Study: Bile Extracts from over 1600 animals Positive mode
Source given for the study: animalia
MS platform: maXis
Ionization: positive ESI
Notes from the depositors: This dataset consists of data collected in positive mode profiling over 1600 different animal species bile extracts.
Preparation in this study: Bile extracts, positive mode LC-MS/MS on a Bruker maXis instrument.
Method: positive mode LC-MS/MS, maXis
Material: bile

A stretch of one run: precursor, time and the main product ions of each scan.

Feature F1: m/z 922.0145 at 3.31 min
strong (>30%): 922.014
weak (<5%): 116.063 301.141 348.133 541.247 645.239 654.833 675.257 677.984 789.971

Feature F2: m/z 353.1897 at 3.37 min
strong (>30%): 289.189 353.190
medium (5-30%): 149.110 206.189 219.186 222.184 245.196 254.152 290.190 291.200

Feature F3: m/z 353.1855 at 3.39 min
strong (>30%): 289.189 353.186
medium (5-30%): 147.101 163.125 205.189 219.187 236.144 238.147 245.200 309.195

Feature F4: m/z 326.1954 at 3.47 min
strong (>30%): 326.193
medium (5-30%): 152.067 153.069 229.100 232.994 233.035 238.176 242.182 251.047 261.047

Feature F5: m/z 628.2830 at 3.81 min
strong (>30%): 628.283
medium (5-30%): 148.003 522.273 576.290 594.248 608.268 610.278 626.266
weak (<5%): 284.194 522.217

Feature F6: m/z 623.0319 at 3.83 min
strong (>30%): 477.988 540.006 558.015 623.033
medium (5-30%): 393.970 413.976 415.973 455.985 475.993 541.012

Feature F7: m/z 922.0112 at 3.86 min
strong (>30%): 922.014
weak (<5%): 168.081 240.117 324.139 358.153 409.108 677.977 787.108 789.935 790.000

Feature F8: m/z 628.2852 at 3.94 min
strong (>30%): 628.289
medium (5-30%): 116.064 148.002 213.126 540.266 592.233 610.270 611.271 625.277 626.279

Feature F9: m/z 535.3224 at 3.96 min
strong (>30%): 535.319
medium (5-30%): 126.020 175.117 184.071 209.131 211.153 391.323 392.280 410.310 411.298

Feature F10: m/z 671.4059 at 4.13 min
strong (>30%): 98.072 116.080 546.386 671.403
medium (5-30%): 227.178 546.322 556.212 616.266 628.283 653.395

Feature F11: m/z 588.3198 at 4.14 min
strong (>30%): 250.111 393.277 500.283 518.291 536.303
medium (5-30%): 126.023 269.190 375.267 537.283 537.312

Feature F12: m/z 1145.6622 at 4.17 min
strong (>30%): 502.296 536.307 554.316 555.316
medium (5-30%): 518.284 520.320 537.308 538.318 556.322 572.331

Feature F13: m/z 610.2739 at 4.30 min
strong (>30%): 610.272
medium (5-30%): 148.005 592.261
weak (<5%): 516.186 558.275 559.281 576.303 593.262 594.307 608.271

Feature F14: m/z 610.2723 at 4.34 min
strong (>30%): 148.004 576.264 594.277 610.272
medium (5-30%): 502.280 540.254 558.252 592.245 595.242 595.283

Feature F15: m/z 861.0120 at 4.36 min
strong (>30%): 502.298 503.301 520.308 521.311 538.318 556.329 574.340
medium (5-30%): 539.321 557.333 575.344

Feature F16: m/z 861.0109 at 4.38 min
strong (>30%): 502.297 503.302 520.309 538.319 556.330 574.339
medium (5-30%): 521.312 539.323 557.333 575.343

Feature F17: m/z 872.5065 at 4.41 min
strong (>30%): 502.298 520.307 538.320 556.330 596.324 597.326
medium (5-30%): 503.304 521.314 574.341 578.313

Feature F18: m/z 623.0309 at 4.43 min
strong (>30%): 477.990 540.005 558.018 623.032
medium (5-30%): 331.954 393.972 413.976 415.973 455.985 475.995

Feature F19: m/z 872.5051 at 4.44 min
strong (>30%): 502.297 520.310 538.320 556.330 596.324 597.325
medium (5-30%): 503.303 521.313 574.342 578.308

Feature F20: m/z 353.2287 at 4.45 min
strong (>30%): 146.092 353.224
medium (5-30%): 107.088 143.086 145.107 146.068 185.128 187.147 211.150 351.207

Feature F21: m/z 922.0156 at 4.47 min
strong (>30%): 922.016
medium (5-30%): 502.292 520.309 521.305 524.279 538.313 542.307 560.310 578.311 596.326

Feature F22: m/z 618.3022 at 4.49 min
strong (>30%): 540.009 618.305
medium (5-30%): 331.955 393.971 413.974 415.970 455.987 475.994 477.989 558.017

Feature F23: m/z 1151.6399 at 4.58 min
strong (>30%): 520.310 521.313 538.319 578.312 596.325
medium (5-30%): 502.298 522.311 539.321 556.327 579.317

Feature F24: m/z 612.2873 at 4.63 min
strong (>30%): 610.268 612.289
medium (5-30%): 126.019 148.006 184.069 524.284 558.256 592.256 594.287
weak (<5%): 560.303

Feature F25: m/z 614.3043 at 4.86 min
strong (>30%): 558.233 559.240
medium (5-30%): 504.316 576.175 576.256 578.235 596.264 597.309 612.288 614.303

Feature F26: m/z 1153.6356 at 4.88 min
strong (>30%): 504.316 580.328 581.334 596.290
medium (5-30%): 522.313 542.255 562.313 582.329 597.293 602.309

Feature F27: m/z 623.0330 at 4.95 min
strong (>30%): 477.988 540.007 558.017 623.032
medium (5-30%): 393.971 413.976 415.971 455.988 475.994 541.010

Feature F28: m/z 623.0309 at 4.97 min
strong (>30%): 477.990 540.005 558.016 623.033
medium (5-30%): 331.953 393.971 413.976 415.972 455.990 475.992

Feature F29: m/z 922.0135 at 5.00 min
strong (>30%): 922.016
medium (5-30%): 602.313 603.317
weak (<5%): 245.076 504.309 526.294 580.289 596.294 614.315 789.951

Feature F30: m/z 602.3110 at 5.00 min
strong (>30%): 602.311
medium (5-30%): 566.289 600.282
weak (<5%): 184.072 378.232 381.201 548.286 564.271 566.250 596.276

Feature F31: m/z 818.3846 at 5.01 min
strong (>30%): 596.297 614.299
medium (5-30%): 184.074 594.278 597.297 598.290 602.316 612.306 615.289 616.298

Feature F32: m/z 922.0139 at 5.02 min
strong (>30%): 922.018
medium (5-30%): 473.326 602.314 603.310
weak (<5%): 395.280 470.319 471.334 504.321 602.275 789.982

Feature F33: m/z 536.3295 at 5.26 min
strong (>30%): 184.072
medium (5-30%): 104.106 173.093 185.075 267.175 393.272 536.333
weak (<5%): 258.108 394.291 518.323

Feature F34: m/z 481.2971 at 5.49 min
strong (>30%): 145.100 147.117 159.117 184.070 201.163 253.195 255.209 257.226 365.319 383.329

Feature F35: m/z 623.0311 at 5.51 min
strong (>30%): 477.988 540.006 558.019 623.034
medium (5-30%): 331.951 393.969 413.979 415.975 455.985 475.992

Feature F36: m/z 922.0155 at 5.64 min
strong (>30%): 922.023
medium (5-30%): 184.078 457.228 516.292
weak (<5%): 104.105 462.260 473.302 503.342 648.160 789.995

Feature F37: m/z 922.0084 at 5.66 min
strong (>30%): 922.016
medium (5-30%): 104.104 184.071 504.296 789.994
weak (<5%): 301.217 445.237 483.245 505.283 677.978

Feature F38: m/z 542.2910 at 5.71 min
strong (>30%): 148.003 184.074
medium (5-30%): 185.076 416.293 417.272 542.288
weak (<5%): 418.273 441.337

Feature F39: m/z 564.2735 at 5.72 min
strong (>30%): 564.273
medium (5-30%): 146.982 148.006 184.076 215.178 473.189
weak (<5%): 107.093 161.134 341.306 517.144

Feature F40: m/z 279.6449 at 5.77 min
strong (>30%): 184.074
medium (5-30%): 104.107 131.001 149.011 190.964 216.976 228.981 240.094 244.025 272.999

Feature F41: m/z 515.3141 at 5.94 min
strong (>30%): 459.245
medium (5-30%): 104.106 146.981 313.272 460.248 478.328

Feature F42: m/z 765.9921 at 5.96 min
strong (>30%): 459.247 518.324
medium (5-30%): 104.108 184.075 460.251 496.332 518.208 519.321 522.337
weak (<5%): 520.349

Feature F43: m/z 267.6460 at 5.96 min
strong (>30%): 98.983 104.104 167.021 184.075 216.980
medium (5-30%): 131.001 149.015 190.966 198.968 228.972

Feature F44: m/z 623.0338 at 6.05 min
strong (>30%): 477.987 540.005 558.015 623.032
medium (5-30%): 331.953 393.971 415.972 455.987 475.991 541.012

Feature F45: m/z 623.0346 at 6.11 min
strong (>30%): 184.072 475.996 477.990 540.007 558.015 623.031
medium (5-30%): 331.949 393.972 413.974 455.988

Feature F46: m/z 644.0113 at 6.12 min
strong (>30%): 341.305
medium (5-30%): 146.977 184.070 188.089 220.038 342.309 463.294 528.305 587.275 587.318

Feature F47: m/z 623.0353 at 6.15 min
strong (>30%): 184.074 477.993 540.007 558.020 623.035
medium (5-30%): 331.955 393.970 415.974 455.985 475.997

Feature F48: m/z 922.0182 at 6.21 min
strong (>30%): 922.018
medium (5-30%): 104.090 184.073
weak (<5%): 213.097 244.094 250.127 301.141 519.335 565.969 579.228

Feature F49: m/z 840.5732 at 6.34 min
strong (>30%): 146.981 487.278 546.353 547.355
medium (5-30%): 184.074 341.303 342.306 488.279
weak (<5%): 548.365

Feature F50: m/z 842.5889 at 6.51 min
strong (>30%): 104.106 487.278 546.351
medium (5-30%): 184.072 488.272 547.353 548.356
weak (<5%): 184.035 526.269 546.219

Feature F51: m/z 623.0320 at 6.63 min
strong (>30%): 477.990 540.008 558.017 623.035
medium (5-30%): 331.956 393.968 413.979 415.969 455.989 475.998

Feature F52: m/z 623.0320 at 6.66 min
strong (>30%): 477.991 540.007 558.019 623.031
medium (5-30%): 331.955 393.972 413.968 415.973 455.992 475.996

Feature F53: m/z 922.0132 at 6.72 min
strong (>30%): 184.072 922.016
medium (5-30%): 104.100 200.963 301.135 302.079 302.139 592.220 623.307 666.476

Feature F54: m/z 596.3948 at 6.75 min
strong (>30%): 309.201
medium (5-30%): 140.104 158.117 310.206 341.302
weak (<5%): 221.150

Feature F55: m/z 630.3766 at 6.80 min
strong (>30%): 192.102
medium (5-30%): 146.096 174.092 193.104 341.303 342.308
weak (<5%): 147.098 210.115

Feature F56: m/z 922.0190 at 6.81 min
strong (>30%): 184.072 922.009
medium (5-30%): 185.075 301.102 301.133 343.176 385.288 518.760 612.254 666.497

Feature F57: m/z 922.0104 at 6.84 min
strong (>30%): 184.075 922.015
medium (5-30%): 165.096 301.134 302.136 341.285 343.205
weak (<5%): 104.062 184.049 504.314

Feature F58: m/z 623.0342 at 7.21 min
strong (>30%): 477.986 540.004 558.017 623.031
medium (5-30%): 289.943 331.953 393.968 413.979 455.986 475.994

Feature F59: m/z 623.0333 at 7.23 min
strong (>30%): 477.987 540.010 623.031
medium (5-30%): 331.954 393.972 413.975 455.987 475.996 541.011 558.020

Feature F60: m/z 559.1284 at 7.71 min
strong (>30%): 559.128
medium (5-30%): 223.062 227.036 299.054 301.056
weak (<5%): 126.020 225.057 226.046 356.070 357.081

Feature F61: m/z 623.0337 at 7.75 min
strong (>30%): 475.994 477.988 540.006 558.018 623.037
medium (5-30%): 331.952 393.973 413.968 415.968 455.988

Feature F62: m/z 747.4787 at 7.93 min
strong (>30%): 184.072 385.232
medium (5-30%): 385.169 386.235
weak (<5%): 185.076 287.123

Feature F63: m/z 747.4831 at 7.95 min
strong (>30%): 184.074 385.235
medium (5-30%): 385.152 386.233
weak (<5%): 185.071 200.959 385.116 426.227

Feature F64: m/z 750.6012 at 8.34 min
strong (>30%): 184.074 413.261
medium (5-30%): 146.982 185.076 216.923 226.946 414.269 549.491 571.477 695.460

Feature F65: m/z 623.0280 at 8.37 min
strong (>30%): 393.970 477.991 540.004 623.033
medium (5-30%): 351.965 413.969 415.970 455.991 475.994 558.017

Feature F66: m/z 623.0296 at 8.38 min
strong (>30%): 477.989 540.005 623.030
medium (5-30%): 331.944 351.956 393.968 413.983 455.982 475.989 558.018

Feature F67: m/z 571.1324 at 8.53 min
strong (>30%): 571.127
medium (5-30%): 184.890 543.107 544.100 545.077 545.102 569.296
weak (<5%): 97.098 200.946 543.028

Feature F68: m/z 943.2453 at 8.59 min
strong (>30%): 943.239
medium (5-30%): 146.980 621.480 622.493 745.466 780.534 804.475 804.554 805.558 806.540

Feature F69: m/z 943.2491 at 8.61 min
strong (>30%): 146.980 943.236
medium (5-30%): 226.951 621.484 745.353 745.464 780.541 804.550 805.539 806.569

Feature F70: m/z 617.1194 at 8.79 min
strong (>30%): 617.117
medium (5-30%): 216.922
weak (<5%): 180.119 200.952 218.920 226.952 299.057 300.059 301.054 615.458

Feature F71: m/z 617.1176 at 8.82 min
strong (>30%): 617.119
weak (<5%): 216.925 218.925 223.053 224.071 225.042 226.040 227.029 299.057 301.059

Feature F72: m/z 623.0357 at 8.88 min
strong (>30%): 313.180 540.010 553.392 623.032
medium (5-30%): 314.186 455.993 477.988 541.014 554.401 558.016

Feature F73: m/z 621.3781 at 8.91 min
strong (>30%): 313.180 553.388
medium (5-30%): 263.195 314.183 331.950 475.994 477.983 540.005 554.389 558.018

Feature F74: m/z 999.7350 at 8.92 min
strong (>30%): 313.180 553.388 554.392
medium (5-30%): 314.181 555.393
weak (<5%): 263.196 315.177

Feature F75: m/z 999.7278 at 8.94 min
strong (>30%): 313.179 553.389
medium (5-30%): 314.177 554.391 555.396
weak (<5%): 216.912 226.955 315.181 554.284

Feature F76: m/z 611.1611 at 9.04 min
strong (>30%): 611.164
medium (5-30%): 200.949 216.920 226.952 283.262 609.332
weak (<5%): 134.994 158.964 167.057 609.241

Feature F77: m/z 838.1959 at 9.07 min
strong (>30%): 146.981 226.954 838.191
medium (5-30%): 158.963 184.075 239.090 299.057 356.073 780.552 782.552

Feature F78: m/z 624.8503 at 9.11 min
strong (>30%): 622.030
medium (5-30%): 226.952 475.996 477.982 540.007 558.013 623.034
weak (<5%): 158.964 216.923 393.975

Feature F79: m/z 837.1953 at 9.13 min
strong (>30%): 837.199
medium (5-30%): 167.057 184.074 216.923 226.952 299.057 355.056 356.074 357.063 362.918

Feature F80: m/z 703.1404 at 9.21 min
strong (>30%): 703.143
medium (5-30%): 184.073 216.926 226.948
weak (<5%): 158.958 176.073 216.908 234.912 256.959 701.509

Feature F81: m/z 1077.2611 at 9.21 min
strong (>30%): 1077.264
medium (5-30%): 216.923 226.947 259.169 299.057 336.931 355.068 356.072 357.066 430.926

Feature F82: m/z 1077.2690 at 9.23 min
strong (>30%): 1077.265
medium (5-30%): 355.064 371.090 429.094
weak (<5%): 226.946 299.065 356.064 357.067 431.061 805.566

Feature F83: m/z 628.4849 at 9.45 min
strong (>30%): 560.494 561.501
medium (5-30%): 158.965 200.954 206.893 216.919 218.923 226.948 237.065 355.070

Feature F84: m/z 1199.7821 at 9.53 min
strong (>30%): 1199.780
medium (5-30%): 1197.777
weak (<5%): 200.941 226.958 299.056 540.927 1197.633 1197.860 1198.203

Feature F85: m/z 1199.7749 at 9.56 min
strong (>30%): 1199.791
medium (5-30%): 216.920 226.919 226.950 256.932 362.887 430.891 724.682 805.568 1197.711

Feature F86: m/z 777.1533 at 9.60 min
strong (>30%): 777.152
medium (5-30%): 146.983 200.952 216.921 226.946 597.476
weak (<5%): 218.922 300.069 301.044 357.072

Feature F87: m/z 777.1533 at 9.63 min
strong (>30%): 777.156
medium (5-30%): 146.979 158.964 200.954 216.913 218.918 226.950 285.006 597.484
weak (<5%): 299.045

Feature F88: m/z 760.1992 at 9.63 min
strong (>30%): 184.073 223.062 225.044 226.951 299.060 355.069
medium (5-30%): 216.921 285.010 300.060 359.025

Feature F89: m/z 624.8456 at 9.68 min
strong (>30%): 226.949 622.026
medium (5-30%): 158.962 216.921 218.924 393.972 540.011 558.005 621.907 623.008

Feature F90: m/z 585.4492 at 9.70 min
strong (>30%): 585.448
medium (5-30%): 134.989 158.965 176.065 200.952 206.895 216.921 226.957 243.111 529.369

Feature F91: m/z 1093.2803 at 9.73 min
strong (>30%): 1091.283 1093.287
medium (5-30%): 146.985 200.954 216.924 226.952 237.083 352.904 420.888 616.817

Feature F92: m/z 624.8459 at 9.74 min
strong (>30%): 216.919 226.950 622.024
medium (5-30%): 158.963 218.915 351.958 455.975 477.999 540.010 623.023

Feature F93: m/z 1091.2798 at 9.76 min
strong (>30%): 226.952 1091.271
medium (5-30%): 216.925 237.079 355.070 356.069 357.070 359.025 420.871 556.858

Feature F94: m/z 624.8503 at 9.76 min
strong (>30%): 226.949 622.032
medium (5-30%): 158.964 216.924 218.910 393.960 475.999 477.982 540.009 623.026

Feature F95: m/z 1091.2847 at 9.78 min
strong (>30%): 1091.289
medium (5-30%): 216.918 223.061 226.950 299.065 352.899 355.062 356.076 371.101 445.124

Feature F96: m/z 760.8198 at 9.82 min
strong (>30%): 184.072 216.922 218.916 226.949
medium (5-30%): 158.961 294.930 352.896 362.925 420.890 759.206

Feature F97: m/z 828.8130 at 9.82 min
strong (>30%): 216.920 226.949 352.898
medium (5-30%): 158.960 216.868 218.918 294.940 362.917 420.880 559.518

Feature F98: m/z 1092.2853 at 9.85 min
strong (>30%): 226.950 1092.280
medium (5-30%): 216.925 352.901 355.067 356.067 357.061 358.065 420.877 559.514

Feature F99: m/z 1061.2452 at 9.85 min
strong (>30%): 226.951 1059.259 1061.251
medium (5-30%): 167.058 216.907 218.925 270.973 300.059 358.048 362.927

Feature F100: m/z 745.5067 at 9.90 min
strong (>30%): 200.954 685.434 686.440
medium (5-30%): 216.923 218.879 218.919 226.952 270.972 685.316 687.428
